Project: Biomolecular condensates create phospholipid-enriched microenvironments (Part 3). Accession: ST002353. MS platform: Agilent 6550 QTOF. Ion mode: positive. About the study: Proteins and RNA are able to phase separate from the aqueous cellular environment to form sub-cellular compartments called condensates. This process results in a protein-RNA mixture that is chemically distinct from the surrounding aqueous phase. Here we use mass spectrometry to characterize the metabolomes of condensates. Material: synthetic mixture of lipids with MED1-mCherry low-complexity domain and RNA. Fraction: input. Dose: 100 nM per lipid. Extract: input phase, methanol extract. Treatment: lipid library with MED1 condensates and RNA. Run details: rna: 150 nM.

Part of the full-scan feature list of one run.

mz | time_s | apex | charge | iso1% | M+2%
175.105 | 1643 | 1.6e4 | - | - | -
143.075 | 1643 | 1.2e4 | - | - | -
181.153 | 1643 | 1.1e4 | - | - | -
247.162 | 1643 | 8.5e3 | - | - | -
137.061 | 1644 | 2.8e4 | - | - | -
291.267 | 1644 | 2.4e4 | - | - | -
331.101 | 1644 | 2.0e4 | - | - | -
256.191 | 1644 | 1.5e4 | - | - | -
201.113 | 1644 | 1.4e4 | - | - | -
217.122 | 1644 | 1.2e4 | - | - | -
314.097 | 1644 | 1.2e4 | - | - | -
339.225 | 1644 | 1.1e4 | - | - | -
174.070 | 1645 | 4.1e4 | - | - | -
163.069 | 1645 | 2.5e4 | - | - | -
306.124 | 1645 | 2.2e4 | - | - | -
213.107 | 1645 | 1.5e4 | - | - | -
280.157 | 1645 | 1.4e4 | - | - | -
247.087 | 1645 | 1.3e4 | - | - | -
245.183 | 1645 | 1.2e4 | - | - | -
167.101 | 1645 | 1.1e4 | - | - | -
342.227 | 1646 | 2.4e4 | - | - | -
420.333 | 1646 | 2.1e4 | - | - | -
261.242 | 1646 | 1.6e4 | - | - | -
227.129 | 1646 | 1.4e4 | - | - | -
261.222 | 1646 | 1.3e4 | - | - | -
251.129 | 1646 | 1.2e4 | - | - | -
270.176 | 1646 | 1.2e4 | - | - | -
211.206 | 1646 | 1.1e4 | - | - | -
210.157 | 1646 | 8.9e3 | - | - | -
267.124 | 1647 | 4.2e4 | - | - | -
249.186 | 1647 | 3.8e4 | - | - | -
261.109 | 1647 | 3.4e4 | - | - | -
155.071 | 1647 | 3.3e4 | - | - | -
163.040 | 1647 | 3.3e4 | - | - | -
328.213 | 1647 | 2.9e4 | - | - | -
205.087 | 1647 | 2.4e4 | - | - | -
205.160 | 1647 | 2.3e4 | - | - | -
347.184 | 1647 | 2.1e4 | - | - | -
153.092 | 1647 | 1.9e4 | - | - | -
259.199 | 1647 | 1.8e4 | - | - | -
214.091 | 1647 | 1.7e4 | - | - | -
210.122 | 1647 | 1.7e4 | - | - | -
282.245 | 1647 | 1.4e4 | - | - | -
242.176 | 1647 | 1.3e4 | - | - | -
167.107 | 1647 | 1.2e4 | - | - | -
449.287 | 1647 | 1.1e4 | - | - | -
133.051 | 1647 | 1.1e4 | - | - | -
190.108 | 1647 | 1.1e4 | - | - | -
264.243 | 1647 | 1.1e4 | - | - | -
386.255 | 1647 | 9.6e3 | - | - | -
198.151 | 1648 | 1.1e4 | - | - | -
141.092 | 1649 | 3.8e4 | - | - | -
323.136 | 1649 | 3.4e4 | - | - | -
224.129 | 1649 | 3.2e4 | - | - | -
247.131 | 1649 | 1.8e4 | - | - | -
171.103 | 1649 | 1.8e4 | - | - | -
283.266 | 1649 | 1.4e4 | - | - | -
281.176 | 1649 | 1.3e4 | - | - | -
340.215 | 1649 | 1.3e4 | - | - | -
143.081 | 1649 | 1.1e4 | - | - | -
281.249 | 1649 | 1.0e4 | - | - | -
210.194 | 1650 | 2.2e4 | - | - | -
132.066 | 1650 | 1.9e4 | - | - | -
177.057 | 1650 | 9.8e3 | - | - | -
187.097 | 1652 | 2.2e4 | - | - | -
236.097 | 1652 | 2.1e4 | - | - | -
155.107 | 1652 | 1.7e4 | - | - | -
279.269 | 1652 | 1.6e4 | - | - | -
102.092 | 1652 | 1.2e4 | - | - | -
261.186 | 1652 | 1.0e4 | - | - | -
313.147 | 1652 | 9.5e3 | - | - | -
203.141 | 1653 | 2.5e4 | - | - | -
341.198 | 1653 | 2.2e4 | - | - | -
95.086 | 1653 | 2.1e4 | - | - | -
292.199 | 1653 | 1.3e4 | - | - | -
275.237 | 1653 | 1.2e4 | - | - | -
99.045 | 1653 | 1.1e4 | - | - | -
233.116 | 1653 | 1.0e4 | - | - | -
282.280 | 1654 | 2.3e4 | - | - | -
344.115 | 1654 | 1.7e4 | - | - | -
267.231 | 1654 | 1.1e4 | - | - | -
211.170 | 1654 | 1.1e4 | - | - | -
278.265 | 1654 | 9.7e3 | - | - | -
223.098 | 1654 | 9.6e3 | - | - | -
240.167 | 1656 | 1.3e4 | - | - | -
179.144 | 1656 | 1.2e4 | - | - | -
143.107 | 1656 | 1.1e4 | - | - | -
269.169 | 1657 | 3.8e4 | - | - | -
283.197 | 1657 | 3.0e4 | - | - | -
213.143 | 1657 | 2.4e4 | - | - | -
183.096 | 1657 | 2.2e4 | - | - | -
241.211 | 1657 | 2.1e4 | - | - | -
267.188 | 1657 | 2.0e4 | - | - | -
153.085 | 1657 | 1.9e4 | - | - | -
179.065 | 1657 | 1.6e4 | - | - | -
247.200 | 1657 | 1.5e4 | - | - | -
177.122 | 1657 | 1.2e4 | - | - | -
102.086 | 1657 | 1.1e4 | - | - | -
111.075 | 1657 | 1.1e4 | - | - | -
181.050 | 1658 | 2.3e4 | - | - | -
